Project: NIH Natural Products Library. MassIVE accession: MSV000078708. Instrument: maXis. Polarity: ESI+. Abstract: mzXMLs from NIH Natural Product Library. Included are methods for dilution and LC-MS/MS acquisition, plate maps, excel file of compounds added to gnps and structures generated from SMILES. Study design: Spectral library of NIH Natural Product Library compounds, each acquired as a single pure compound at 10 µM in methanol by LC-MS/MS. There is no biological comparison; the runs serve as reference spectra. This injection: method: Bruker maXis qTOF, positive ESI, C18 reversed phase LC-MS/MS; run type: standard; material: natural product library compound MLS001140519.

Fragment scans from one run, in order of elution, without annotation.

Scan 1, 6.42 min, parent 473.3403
| MZ | Rel. Int. |
| ---: | ---: |
| 125.058 | 96.11 |
| 205.106 | 80.39 |
| 240.086 | 90.19 |
| 253.108 | 80.39 |
| 267.278 | 62.77 |
| 311.332 | 86.31 |
| 349.178 | 70.58 |
| 351.135 | 62.77 |
| 353.131 | 80.39 |
| 364.190 | 66.70 |
| 365.163 | 86.31 |
| 467.169 | 100.00 |
| 470.297 | 78.45 |
| 471.338 | 74.51 |

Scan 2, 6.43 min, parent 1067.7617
| MZ | Rel. Int. |
| ---: | ---: |
| 288.931 | 26.86 |
| 313.182 | 35.57 |
| 337.250 | 42.94 |
| 371.182 | 30.88 |
| 481.193 | 30.20 |
| 537.406 | 33.54 |
| 541.419 | 28.20 |
| 553.378 | 99.32 |
| 554.380 | 100.00 |
| 555.091 | 28.20 |
| 555.367 | 40.94 |
| 557.368 | 32.89 |
| 625.046 | 26.86 |
| 769.310 | 28.20 |

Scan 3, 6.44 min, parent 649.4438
| MZ | Rel. Int. |
| ---: | ---: |
| 243.937 | 8.91 |
| 290.927 | 8.28 |
| 296.863 | 7.87 |
| 317.994 | 7.45 |
| 323.247 | 7.87 |
| 357.137 | 6.42 |
| 371.170 | 8.70 |
| 539.397 | 8.49 |
| 541.854 | 8.91 |
| 545.357 | 8.07 |
| 579.105 | 8.28 |
| 603.388 | 7.66 |
| 607.306 | 7.24 |
| 649.452 | 100.00 |

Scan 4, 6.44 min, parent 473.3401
| MZ | Rel. Int. |
| ---: | ---: |
| 147.034 | 18.09 |
| 189.932 | 19.09 |
| 202.025 | 20.10 |
| 239.094 | 19.59 |
| 266.793 | 17.59 |
| 272.923 | 18.09 |
| 305.147 | 17.59 |
| 308.798 | 17.09 |
| 311.118 | 14.58 |
| 375.303 | 23.12 |
| 385.204 | 17.59 |
| 457.425 | 18.59 |
| 471.364 | 17.09 |
| 473.346 | 100.00 |

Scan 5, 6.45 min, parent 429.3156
| MZ | Rel. Int. |
| ---: | ---: |
| 143.102 | 11.33 |
| 154.925 | 11.74 |
| 198.118 | 12.95 |
| 211.994 | 24.29 |
| 272.871 | 19.84 |
| 295.750 | 10.93 |
| 311.292 | 20.24 |
| 312.309 | 13.35 |
| 329.250 | 10.53 |
| 413.247 | 16.60 |
| 417.185 | 14.17 |
| 419.371 | 10.53 |
| 426.337 | 14.58 |
| 429.320 | 100.00 |

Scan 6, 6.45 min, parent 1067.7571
| MZ | Rel. Int. |
| ---: | ---: |
| 220.953 | 51.66 |
| 238.943 | 46.14 |
| 339.154 | 50.54 |
| 340.970 | 46.14 |
| 372.168 | 74.71 |
| 403.130 | 40.65 |
| 451.071 | 41.75 |
| 467.135 | 41.75 |
| 497.088 | 46.14 |
| 502.164 | 53.86 |
| 539.383 | 51.66 |
| 553.375 | 76.90 |
| 554.363 | 100.00 |
| 636.347 | 53.86 |

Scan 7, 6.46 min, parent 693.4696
| MZ | Rel. Int. |
| ---: | ---: |
| 184.075 | 71.62 |
| 195.182 | 71.62 |
| 209.038 | 100.00 |
| 215.055 | 53.32 |
| 269.864 | 63.33 |
| 306.870 | 54.98 |
| 311.286 | 58.32 |
| 370.208 | 69.96 |
| 371.161 | 88.33 |
| 372.175 | 53.32 |
| 391.160 | 66.65 |
| 483.764 | 93.30 |
| 497.172 | 73.34 |
| 537.379 | 89.99 |

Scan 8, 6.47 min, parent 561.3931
| MZ | Rel. Int. |
| ---: | ---: |
| 118.146 | 4.42 |
| 156.074 | 3.23 |
| 187.065 | 4.34 |
| 206.105 | 3.32 |
| 265.105 | 3.49 |
| 339.150 | 3.40 |
| 371.156 | 4.25 |
| 380.320 | 3.23 |
| 440.269 | 5.44 |
| 483.470 | 3.40 |
| 501.388 | 4.17 |
| 526.317 | 3.83 |
| 548.168 | 4.00 |
| 561.399 | 100.00 |

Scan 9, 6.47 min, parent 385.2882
| MZ | Rel. Int. |
| ---: | ---: |
| 95.009 | 22.38 |
| 123.975 | 37.77 |
| 179.052 | 18.18 |
| 180.175 | 26.56 |
| 195.062 | 10.49 |
| 242.987 | 25.88 |
| 257.107 | 24.48 |
| 283.281 | 22.38 |
| 318.956 | 25.88 |
| 322.857 | 26.56 |
| 324.131 | 23.78 |
| 324.328 | 22.38 |
| 381.688 | 16.78 |
| 385.289 | 100.00 |

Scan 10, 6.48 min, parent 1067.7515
| MZ | Rel. Int. |
| ---: | ---: |
| 146.135 | 30.81 |
| 265.962 | 23.84 |
| 303.265 | 26.73 |
| 309.985 | 31.40 |
| 313.193 | 23.84 |
| 345.236 | 25.00 |
| 455.125 | 24.41 |
| 462.826 | 24.41 |
| 473.116 | 28.49 |
| 498.806 | 30.22 |
| 553.254 | 39.53 |
| 553.369 | 100.00 |
| 554.379 | 23.84 |
| 555.395 | 40.11 |

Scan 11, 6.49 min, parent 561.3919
| MZ | Rel. Int. |
| ---: | ---: |
| 161.997 | 4.68 |
| 169.898 | 5.60 |
| 170.187 | 5.83 |
| 175.040 | 6.51 |
| 196.003 | 6.06 |
| 286.968 | 5.71 |
| 302.756 | 6.63 |
| 318.104 | 4.80 |
| 396.932 | 5.26 |
| 479.414 | 4.23 |
| 514.309 | 4.57 |
| 528.557 | 5.03 |
| 532.605 | 5.03 |
| 561.397 | 100.00 |

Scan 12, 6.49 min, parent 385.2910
| MZ | Rel. Int. |
| ---: | ---: |
| 130.160 | 42.19 |
| 146.022 | 32.03 |
| 146.995 | 31.25 |
| 162.007 | 21.09 |
| 165.092 | 25.78 |
| 166.972 | 27.34 |
| 195.062 | 21.88 |
| 219.031 | 36.72 |
| 275.075 | 29.69 |
| 276.132 | 18.75 |
| 285.164 | 35.94 |
| 300.941 | 28.12 |
| 354.221 | 33.59 |
| 385.292 | 100.00 |

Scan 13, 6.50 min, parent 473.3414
| MZ | Rel. Int. |
| ---: | ---: |
| 121.069 | 12.38 |
| 172.119 | 12.08 |
| 175.037 | 9.67 |
| 219.178 | 14.20 |
| 238.928 | 11.18 |
| 269.136 | 11.48 |
| 308.305 | 13.60 |
| 318.771 | 14.50 |
| 341.125 | 14.20 |
| 366.998 | 10.57 |
| 391.266 | 12.68 |
| 414.093 | 16.02 |
| 458.209 | 11.78 |
| 473.344 | 100.00 |

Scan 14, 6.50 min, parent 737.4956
| MZ | Rel. Int. |
| ---: | ---: |
| 227.077 | 41.11 |
| 249.867 | 50.49 |
| 299.958 | 29.91 |
| 371.157 | 38.31 |
| 373.163 | 35.52 |
| 409.235 | 31.79 |
| 507.122 | 41.11 |
| 537.383 | 28.03 |
| 538.393 | 26.17 |
| 539.397 | 28.03 |
| 569.129 | 24.30 |
| 725.766 | 33.64 |
| 735.470 | 39.26 |
| 737.498 | 100.00 |

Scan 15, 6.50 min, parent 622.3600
| MZ | Rel. Int. |
| ---: | ---: |
| 238.079 | 63.74 |
| 241.955 | 53.62 |
| 244.759 | 79.69 |
| 380.958 | 85.45 |
| 410.146 | 63.74 |
| 537.392 | 100.00 |
| 538.405 | 73.89 |
| 539.577 | 65.21 |
| 573.367 | 59.42 |
| 619.312 | 72.45 |
| 619.416 | 81.17 |
| 619.447 | 97.04 |
| 620.443 | 56.50 |
| 622.355 | 66.65 |

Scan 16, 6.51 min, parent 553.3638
| MZ | Rel. Int. |
| ---: | ---: |
| 253.016 | 36.67 |
| 255.240 | 35.55 |
| 260.161 | 39.99 |
| 260.900 | 58.89 |
| 279.126 | 50.00 |
| 312.305 | 35.55 |
| 341.015 | 34.45 |
| 344.146 | 61.13 |
| 350.965 | 28.88 |
| 411.929 | 37.77 |
| 520.340 | 42.21 |
| 550.650 | 53.32 |
| 551.346 | 100.00 |
| 551.381 | 47.78 |

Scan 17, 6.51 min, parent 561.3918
| MZ | Rel. Int. |
| ---: | ---: |
| 132.988 | 20.45 |
| 213.121 | 23.21 |
| 298.842 | 14.92 |
| 308.281 | 21.00 |
| 334.864 | 16.03 |
| 339.168 | 27.08 |
| 343.043 | 29.27 |
| 343.223 | 24.30 |
| 346.780 | 21.00 |
| 382.875 | 16.03 |
| 383.062 | 24.87 |
| 404.986 | 23.21 |
| 466.223 | 17.13 |
| 561.399 | 100.00 |

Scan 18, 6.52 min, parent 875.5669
| MZ | Rel. Int. |
| ---: | ---: |
| 128.945 | 18.51 |
| 147.996 | 18.07 |
| 226.951 | 19.82 |
| 290.353 | 22.02 |
| 349.178 | 17.18 |
| 361.180 | 15.42 |
| 366.126 | 17.18 |
| 403.201 | 19.82 |
| 467.203 | 20.70 |
| 537.397 | 100.00 |
| 537.586 | 18.95 |
| 538.404 | 39.21 |
| 539.392 | 16.30 |
| 835.598 | 20.26 |

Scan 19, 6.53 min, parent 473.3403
| MZ | Rel. Int. |
| ---: | ---: |
| 128.882 | 7.59 |
| 135.986 | 6.98 |
| 145.064 | 5.77 |
| 145.979 | 8.04 |
| 156.034 | 6.68 |
| 174.903 | 6.07 |
| 243.130 | 6.22 |
| 310.237 | 7.14 |
| 327.180 | 5.77 |
| 351.249 | 6.98 |
| 374.047 | 6.07 |
| 377.160 | 5.62 |
| 401.469 | 10.02 |
| 473.347 | 100.00 |

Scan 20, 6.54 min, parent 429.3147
| MZ | Rel. Int. |
| ---: | ---: |
| 158.961 | 51.94 |
| 210.982 | 41.55 |
| 214.757 | 61.02 |
| 225.236 | 42.84 |
| 248.073 | 41.55 |
| 250.169 | 24.66 |
| 255.835 | 32.45 |
| 288.954 | 45.44 |
| 298.133 | 41.55 |
| 311.297 | 100.00 |
| 371.155 | 45.44 |
| 372.160 | 55.83 |
| 401.174 | 40.24 |
| 422.936 | 35.05 |

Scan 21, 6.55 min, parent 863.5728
| MZ | Rel. Int. |
| ---: | ---: |
| 107.973 | 45.83 |
| 184.066 | 31.93 |
| 345.128 | 25.00 |
| 349.183 | 100.00 |
| 349.280 | 54.15 |
| 352.182 | 34.72 |
| 390.310 | 26.39 |
| 453.839 | 29.86 |
| 454.751 | 29.86 |
| 482.801 | 27.08 |
| 537.314 | 31.93 |
| 537.396 | 81.93 |
| 538.396 | 31.93 |
| 539.392 | 61.13 |

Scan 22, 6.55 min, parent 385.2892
| MZ | Rel. Int. |
| ---: | ---: |
| 128.954 | 15.43 |
| 131.001 | 11.57 |
| 134.941 | 16.61 |
| 165.973 | 13.65 |
| 216.986 | 11.57 |
| 221.154 | 15.72 |
| 234.222 | 11.27 |
| 257.117 | 11.57 |
| 273.265 | 12.46 |
| 324.321 | 9.20 |
| 339.766 | 4.15 |
| 385.291 | 100.00 |

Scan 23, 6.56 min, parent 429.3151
| MZ | Rel. Int. |
| ---: | ---: |
| 205.135 | 5.65 |
| 222.924 | 11.01 |
| 254.240 | 5.65 |
| 294.109 | 6.40 |
| 297.800 | 8.33 |
| 306.152 | 5.95 |
| 316.699 | 5.65 |
| 323.225 | 5.80 |
| 367.662 | 5.21 |
| 377.063 | 5.06 |
| 401.888 | 5.80 |
| 402.339 | 7.74 |
| 411.105 | 6.25 |
| 429.320 | 100.00 |

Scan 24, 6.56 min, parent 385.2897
| MZ | Rel. Int. |
| ---: | ---: |
| 108.110 | 10.48 |
| 140.906 | 8.08 |
| 152.059 | 7.86 |
| 183.007 | 10.05 |
| 209.162 | 12.23 |
| 239.007 | 6.99 |
| 272.745 | 8.08 |
| 283.124 | 5.90 |
| 310.310 | 5.68 |
| 385.293 | 100.00 |

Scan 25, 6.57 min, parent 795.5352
| MZ | Rel. Int. |
| ---: | ---: |
| 214.075 | 17.86 |
| 273.927 | 15.17 |
| 283.100 | 28.12 |
| 283.895 | 19.20 |
| 329.232 | 15.17 |
| 371.143 | 14.73 |
| 391.892 | 17.86 |
| 475.109 | 18.75 |
| 537.417 | 15.62 |
| 538.412 | 28.12 |
| 611.920 | 24.55 |
| 686.933 | 15.62 |
| 765.191 | 20.98 |
| 795.538 | 100.00 |

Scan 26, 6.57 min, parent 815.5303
| MZ | Rel. Int. |
| ---: | ---: |
| 104.144 | 23.57 |
| 195.037 | 28.66 |
| 208.001 | 36.30 |
| 226.948 | 34.40 |
| 270.964 | 23.57 |
| 371.170 | 23.57 |
| 385.203 | 32.50 |
| 435.911 | 34.40 |
| 537.396 | 100.00 |
| 538.401 | 73.88 |
| 539.397 | 54.15 |
| 591.049 | 28.03 |
| 751.500 | 23.57 |
| 813.503 | 24.84 |

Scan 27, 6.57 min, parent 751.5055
| MZ | Rel. Int. |
| ---: | ---: |
| 263.122 | 95.63 |
| 288.937 | 82.59 |
| 300.923 | 86.96 |
| 342.015 | 93.44 |
| 399.191 | 76.07 |
| 478.163 | 100.00 |
| 482.032 | 80.40 |
| 510.803 | 78.26 |
| 522.302 | 91.25 |
| 537.384 | 100.00 |
| 538.422 | 89.15 |
| 562.789 | 82.59 |
| 578.176 | 78.26 |
| 705.036 | 78.26 |

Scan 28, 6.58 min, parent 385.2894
| MZ | Rel. Int. |
| ---: | ---: |
| 111.083 | 20.23 |
| 246.943 | 11.07 |
| 258.100 | 17.18 |
| 264.878 | 14.88 |
| 275.107 | 14.50 |
| 283.154 | 11.07 |
| 310.212 | 16.03 |
| 334.023 | 8.78 |
| 358.138 | 3.82 |
| 385.292 | 100.00 |

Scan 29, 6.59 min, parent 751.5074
| MZ | Rel. Int. |
| ---: | ---: |
| 123.937 | 11.33 |
| 285.123 | 8.67 |
| 298.983 | 9.16 |
| 309.214 | 7.47 |
| 326.112 | 8.19 |
| 359.106 | 8.44 |
| 429.316 | 10.36 |
| 484.740 | 12.52 |
| 537.407 | 13.49 |
| 538.403 | 7.95 |
| 557.691 | 10.85 |
| 569.312 | 9.88 |
| 710.373 | 9.64 |
| 751.515 | 100.00 |

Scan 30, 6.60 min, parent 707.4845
| MZ | Rel. Int. |
| ---: | ---: |
| 191.997 | 75.84 |
| 244.939 | 75.84 |
| 261.089 | 100.00 |
| 385.172 | 75.84 |
| 410.827 | 75.84 |
| 450.834 | 77.57 |
| 469.688 | 94.78 |
| 491.097 | 72.39 |
| 492.969 | 77.57 |
| 525.284 | 70.66 |
| 540.390 | 75.84 |
| 653.246 | 86.19 |
| 663.470 | 77.57 |
| 705.454 | 98.23 |

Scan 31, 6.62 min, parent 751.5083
| MZ | Rel. Int. |
| ---: | ---: |
| 140.134 | 38.94 |
| 237.959 | 28.25 |
| 239.139 | 27.49 |
| 299.943 | 35.89 |
| 339.853 | 23.67 |
| 343.237 | 33.59 |
| 343.901 | 25.20 |
| 410.140 | 26.71 |
| 410.334 | 32.06 |
| 537.395 | 64.89 |
| 538.377 | 29.76 |
| 539.386 | 28.25 |
| 578.500 | 49.61 |
| 751.508 | 100.00 |

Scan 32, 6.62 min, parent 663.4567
| MZ | Rel. Int. |
| ---: | ---: |
| 129.982 | 3.43 |
| 329.105 | 3.85 |
| 385.996 | 4.52 |
| 437.237 | 4.02 |
| 481.244 | 5.53 |
| 528.917 | 4.27 |
| 537.406 | 3.69 |
| 546.342 | 3.69 |
| 561.409 | 4.10 |
| 578.137 | 3.69 |
| 619.038 | 3.52 |
| 627.345 | 3.69 |
| 661.477 | 3.69 |
| 663.464 | 100.00 |

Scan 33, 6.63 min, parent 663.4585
| MZ | Rel. Int. |
| ---: | ---: |
| 121.068 | 3.23 |
| 132.988 | 3.16 |
| 175.145 | 3.77 |
| 201.044 | 3.31 |
| 326.179 | 3.39 |
| 387.221 | 3.70 |
| 481.255 | 3.23 |
| 497.432 | 3.85 |
| 517.173 | 4.62 |
| 521.532 | 3.23 |
| 556.826 | 3.54 |
| 566.879 | 4.08 |
| 661.430 | 3.16 |
| 663.466 | 100.00 |

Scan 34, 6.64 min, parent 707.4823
| MZ | Rel. Int. |
| ---: | ---: |
| 121.066 | 28.91 |
| 158.061 | 31.32 |
| 240.863 | 30.13 |
| 249.926 | 24.69 |
| 420.724 | 27.71 |
| 458.161 | 20.48 |
| 460.823 | 34.94 |
| 507.340 | 20.48 |
| 525.722 | 23.50 |
| 537.393 | 66.26 |
| 538.410 | 20.48 |
| 639.417 | 19.27 |
| 643.464 | 26.51 |
| 707.487 | 100.00 |

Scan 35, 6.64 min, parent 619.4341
| MZ | Rel. Int. |
| ---: | ---: |
| 216.982 | 4.63 |
| 222.945 | 4.54 |
| 241.976 | 6.12 |
| 242.960 | 8.53 |
| 409.144 | 12.98 |
| 410.140 | 4.35 |
| 437.228 | 4.91 |
| 445.087 | 5.10 |
| 487.280 | 5.84 |
| 511.329 | 4.45 |
| 537.393 | 5.28 |
| 577.331 | 4.54 |
| 578.332 | 4.54 |
| 619.440 | 100.00 |

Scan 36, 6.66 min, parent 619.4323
| MZ | Rel. Int. |
| ---: | ---: |
| 138.134 | 3.51 |
| 144.968 | 3.44 |
| 180.929 | 3.09 |
| 220.985 | 3.09 |
| 240.957 | 8.39 |
| 242.948 | 5.02 |
| 248.927 | 3.44 |
| 271.006 | 3.51 |
| 315.224 | 3.23 |
| 370.982 | 3.44 |
| 409.145 | 3.09 |
| 537.391 | 4.20 |
| 577.327 | 6.19 |
| 619.438 | 100.00 |

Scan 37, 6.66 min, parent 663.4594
| MZ | Rel. Int. |
| ---: | ---: |
| 106.859 | 11.82 |
| 129.987 | 12.78 |
| 188.918 | 13.10 |
| 218.983 | 13.42 |
| 263.035 | 11.50 |
| 344.921 | 12.78 |
| 380.278 | 12.14 |
| 538.402 | 16.30 |
| 573.386 | 13.42 |
| 577.341 | 13.73 |
| 588.858 | 12.14 |
| 661.354 | 15.33 |
| 661.457 | 11.50 |
| 663.464 | 100.00 |

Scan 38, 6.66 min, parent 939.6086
| MZ | Rel. Int. |
| ---: | ---: |
| 162.938 | 8.89 |
| 281.142 | 12.65 |
| 365.194 | 41.87 |
| 369.151 | 12.81 |
| 384.212 | 9.49 |
| 394.050 | 8.28 |
| 425.141 | 8.44 |
| 425.217 | 100.00 |
| 426.144 | 7.98 |
| 426.216 | 36.30 |
| 427.227 | 12.20 |
| 537.394 | 35.08 |
| 538.387 | 20.34 |
| 539.383 | 19.58 |

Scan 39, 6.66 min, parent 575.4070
| MZ | Rel. Int. |
| ---: | ---: |
| 121.066 | 3.78 |
| 135.011 | 3.69 |
| 168.932 | 4.16 |
| 234.134 | 3.69 |
| 240.835 | 4.45 |
| 240.957 | 4.45 |
| 255.008 | 4.35 |
| 299.003 | 4.16 |
| 318.199 | 5.68 |
| 382.050 | 4.16 |
| 409.142 | 6.24 |
| 440.686 | 4.26 |
| 567.297 | 4.73 |
| 575.409 | 100.00 |

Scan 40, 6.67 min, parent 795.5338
| MZ | Rel. Int. |
| ---: | ---: |
| 158.964 | 23.91 |
| 175.867 | 23.36 |
| 202.130 | 28.81 |
| 279.163 | 24.45 |
| 283.140 | 23.36 |
| 283.228 | 23.91 |
| 292.160 | 26.64 |
| 297.137 | 23.36 |
| 385.205 | 32.06 |
| 495.061 | 26.64 |
| 537.393 | 100.00 |
| 538.388 | 25.54 |
| 549.781 | 21.19 |
| 795.542 | 61.96 |

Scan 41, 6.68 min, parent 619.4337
| MZ | Rel. Int. |
| ---: | ---: |
| 168.935 | 17.65 |
| 170.977 | 12.85 |
| 183.039 | 11.33 |
| 186.954 | 11.55 |
| 231.122 | 10.89 |
| 240.959 | 16.77 |
| 241.976 | 11.33 |
| 242.954 | 12.85 |
| 333.103 | 10.68 |
| 409.151 | 11.11 |
| 537.398 | 34.20 |
| 577.322 | 13.29 |
| 614.758 | 11.11 |
| 619.435 | 100.00 |

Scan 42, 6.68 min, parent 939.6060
| MZ | Rel. Int. |
| ---: | ---: |
| 158.964 | 15.09 |
| 167.005 | 13.44 |
| 216.930 | 13.77 |
| 230.019 | 15.09 |
| 259.939 | 15.09 |
| 366.205 | 14.43 |
| 422.335 | 16.39 |
| 425.220 | 100.00 |
| 426.212 | 17.05 |
| 429.230 | 15.09 |
| 537.389 | 35.74 |
| 538.401 | 24.91 |
| 541.390 | 16.39 |
| 724.762 | 16.39 |

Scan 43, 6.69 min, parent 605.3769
| MZ | Rel. Int. |
| ---: | ---: |
| 164.009 | 37.23 |
| 227.125 | 39.36 |
| 252.956 | 44.68 |
| 275.761 | 37.23 |
| 342.081 | 35.11 |
| 357.129 | 40.43 |
| 369.224 | 34.03 |
| 411.181 | 50.00 |
| 463.215 | 34.03 |
| 537.390 | 100.00 |
| 538.404 | 67.04 |
| 538.448 | 35.11 |
| 539.183 | 40.43 |
| 539.390 | 58.50 |

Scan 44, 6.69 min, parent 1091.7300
| MZ | Rel. Int. |
| ---: | ---: |
| 158.969 | 17.10 |
| 240.135 | 14.51 |
| 240.962 | 24.51 |
| 242.955 | 18.07 |
| 307.920 | 16.13 |
| 402.155 | 14.84 |
| 409.154 | 30.32 |
| 410.152 | 34.52 |
| 411.146 | 25.17 |
| 577.338 | 100.00 |
| 578.341 | 40.33 |
| 579.332 | 51.27 |
| 580.333 | 34.52 |
| 928.380 | 14.84 |

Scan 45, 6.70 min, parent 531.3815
| MZ | Rel. Int. |
| ---: | ---: |
| 115.019 | 5.07 |
| 140.148 | 3.99 |
| 143.016 | 7.79 |
| 145.008 | 3.89 |
| 216.985 | 4.71 |
| 234.999 | 5.71 |
| 235.995 | 4.62 |
| 253.884 | 3.62 |
| 305.156 | 3.89 |
| 329.050 | 4.89 |
| 384.223 | 3.62 |
| 405.678 | 4.71 |
| 442.366 | 3.81 |
| 531.383 | 100.00 |

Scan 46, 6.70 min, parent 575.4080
| MZ | Rel. Int. |
| ---: | ---: |
| 124.120 | 7.99 |
| 168.937 | 6.60 |
| 170.935 | 7.37 |
| 218.921 | 6.45 |
| 224.934 | 6.45 |
| 240.887 | 9.68 |
| 351.867 | 8.60 |
| 407.219 | 6.45 |
| 409.148 | 6.60 |
| 443.271 | 7.84 |
| 456.739 | 6.60 |
| 534.414 | 6.76 |
| 547.999 | 6.60 |
| 575.413 | 100.00 |

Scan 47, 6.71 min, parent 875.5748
| MZ | Rel. Int. |
| ---: | ---: |
| 133.066 | 9.92 |
| 211.118 | 10.55 |
| 226.951 | 14.98 |
| 232.264 | 10.13 |
| 306.852 | 11.18 |
| 360.289 | 10.55 |
| 361.177 | 66.02 |
| 362.180 | 20.04 |
| 456.934 | 10.13 |
| 537.396 | 100.00 |
| 538.404 | 30.59 |
| 538.545 | 12.24 |
| 539.387 | 16.88 |
| 540.395 | 10.13 |

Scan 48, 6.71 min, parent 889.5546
| MZ | Rel. Int. |
| ---: | ---: |
| 156.947 | 15.77 |
| 173.796 | 15.77 |
| 240.897 | 16.11 |
| 309.995 | 19.80 |
| 365.143 | 19.80 |
| 373.162 | 16.11 |
| 375.267 | 16.44 |
| 376.194 | 14.10 |
| 376.326 | 15.77 |
| 377.194 | 15.77 |
| 385.101 | 16.77 |
| 521.853 | 17.79 |
| 537.392 | 100.00 |
| 538.391 | 38.26 |

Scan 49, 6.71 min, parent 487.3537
| MZ | Rel. Int. |
| ---: | ---: |
| 201.067 | 85.09 |
| 236.990 | 91.52 |
| 249.099 | 100.00 |
| 249.234 | 29.79 |
| 250.184 | 48.95 |
| 328.235 | 68.07 |
| 341.999 | 74.45 |
| 357.945 | 93.63 |
| 368.398 | 36.17 |
| 375.657 | 38.30 |
| 400.791 | 38.30 |
| 462.204 | 63.86 |
| 470.279 | 59.59 |
| 482.734 | 38.30 |

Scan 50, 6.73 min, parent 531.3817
| MZ | Rel. Int. |
| ---: | ---: |
| 117.044 | 5.43 |
| 123.122 | 6.57 |
| 143.017 | 10.86 |
| 144.970 | 6.85 |
| 158.966 | 5.29 |
| 161.020 | 5.29 |
| 217.029 | 5.29 |
| 234.990 | 10.57 |
| 258.084 | 5.71 |
| 349.182 | 6.14 |
| 409.669 | 5.86 |
| 483.390 | 6.57 |
| 529.388 | 9.28 |
| 531.388 | 100.00 |

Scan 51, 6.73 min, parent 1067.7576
| MZ | Rel. Int. |
| ---: | ---: |
| 226.953 | 14.89 |
| 234.883 | 12.16 |
| 311.131 | 17.63 |
| 313.191 | 14.89 |
| 316.883 | 12.46 |
| 345.161 | 12.16 |
| 347.984 | 16.11 |
| 537.398 | 37.99 |
| 538.443 | 13.67 |
| 553.368 | 100.00 |
| 553.466 | 15.81 |
| 554.374 | 63.82 |
| 801.771 | 14.59 |
| 866.758 | 12.77 |

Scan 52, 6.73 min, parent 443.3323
| MZ | Rel. Int. |
| ---: | ---: |
| 151.042 | 80.70 |
| 169.211 | 56.14 |
| 191.955 | 70.20 |
| 201.988 | 64.93 |
| 242.986 | 59.65 |
| 248.945 | 59.65 |
| 266.945 | 100.00 |
| 289.292 | 52.64 |
| 311.278 | 47.36 |
| 313.745 | 45.62 |
| 412.203 | 78.96 |
| 435.756 | 77.22 |
| 438.103 | 54.41 |
| 440.192 | 52.64 |

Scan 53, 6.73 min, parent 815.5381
| MZ | Rel. Int. |
| ---: | ---: |
| 226.955 | 25.10 |
| 286.799 | 19.25 |
| 298.243 | 15.06 |
| 301.147 | 21.75 |
| 303.233 | 21.34 |
| 343.145 | 22.60 |
| 373.173 | 19.25 |
| 385.257 | 18.41 |
| 441.370 | 17.15 |
| 537.317 | 15.48 |
| 537.394 | 100.00 |
| 538.403 | 27.61 |
| 540.382 | 14.65 |
| 777.211 | 15.48 |

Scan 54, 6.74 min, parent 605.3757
| MZ | Rel. Int. |
| ---: | ---: |
| 216.926 | 16.47 |
| 226.977 | 22.35 |
| 236.160 | 20.59 |
| 283.271 | 21.77 |
| 367.215 | 37.65 |
| 367.921 | 20.00 |
| 410.390 | 20.59 |
| 468.028 | 18.82 |
| 537.165 | 21.18 |
| 537.391 | 100.00 |
| 538.401 | 68.21 |
| 539.384 | 21.77 |
| 570.752 | 17.05 |
| 603.421 | 22.94 |

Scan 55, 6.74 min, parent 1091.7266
| MZ | Rel. Int. |
| ---: | ---: |
| 240.955 | 25.27 |
| 355.866 | 26.29 |
| 409.147 | 47.41 |
| 410.154 | 32.47 |
| 411.141 | 26.29 |
| 439.195 | 23.71 |
| 475.147 | 24.74 |
| 547.198 | 22.68 |
| 577.333 | 72.17 |
| 578.337 | 35.57 |
| 579.331 | 100.00 |
| 580.346 | 26.29 |
| 740.588 | 24.23 |
| 981.444 | 22.68 |

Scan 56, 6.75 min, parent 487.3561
| MZ | Rel. Int. |
| ---: | ---: |
| 121.073 | 11.98 |
| 183.988 | 7.44 |
| 191.101 | 8.89 |
| 209.153 | 8.26 |
| 217.094 | 9.92 |
| 282.033 | 8.89 |
| 305.167 | 6.82 |
| 306.166 | 8.47 |
| 326.669 | 8.68 |
| 333.212 | 9.30 |
| 348.917 | 7.44 |
| 426.237 | 9.50 |
| 438.170 | 7.23 |
| 487.362 | 100.00 |

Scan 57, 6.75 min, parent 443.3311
| MZ | Rel. Int. |
| ---: | ---: |
| 114.970 | 5.22 |
| 136.907 | 6.21 |
| 160.884 | 5.92 |
| 161.028 | 5.08 |
| 184.169 | 4.65 |
| 261.127 | 11.00 |
| 286.998 | 6.77 |
| 304.254 | 4.94 |
| 311.303 | 4.65 |
| 333.052 | 6.06 |
| 352.174 | 5.64 |
| 390.325 | 6.35 |
| 405.466 | 6.35 |
| 443.334 | 100.00 |

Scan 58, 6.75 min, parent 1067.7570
| MZ | Rel. Int. |
| ---: | ---: |
| 128.956 | 21.89 |
| 216.924 | 30.35 |
| 265.967 | 19.40 |
| 327.025 | 23.88 |
| 356.061 | 19.90 |
| 404.850 | 19.40 |
| 466.863 | 20.40 |
| 537.402 | 43.77 |
| 551.414 | 34.33 |
| 552.407 | 23.39 |
| 553.364 | 100.00 |
| 554.362 | 57.71 |
| 555.301 | 20.40 |
| 765.207 | 21.40 |

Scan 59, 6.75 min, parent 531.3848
| MZ | Rel. Int. |
| ---: | ---: |
| 116.026 | 46.33 |
| 116.926 | 53.63 |
| 143.015 | 100.00 |
| 144.013 | 46.33 |
| 161.028 | 58.51 |
| 162.030 | 43.91 |
| 162.968 | 59.76 |
| 199.122 | 56.09 |
| 216.984 | 59.76 |
| 225.278 | 46.33 |
| 235.989 | 58.51 |
| 529.240 | 45.12 |
| 529.357 | 50.00 |
| 529.394 | 47.54 |

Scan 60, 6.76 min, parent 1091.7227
| MZ | Rel. Int. |
| ---: | ---: |
| 216.927 | 9.24 |
| 240.952 | 10.08 |
| 409.155 | 15.33 |
| 410.871 | 9.88 |
| 425.145 | 10.08 |
| 532.751 | 10.30 |
| 537.387 | 9.03 |
| 575.193 | 10.08 |
| 577.336 | 100.00 |
| 578.336 | 23.95 |
| 579.346 | 55.66 |
| 580.340 | 22.47 |
| 582.769 | 9.66 |
| 707.760 | 9.66 |
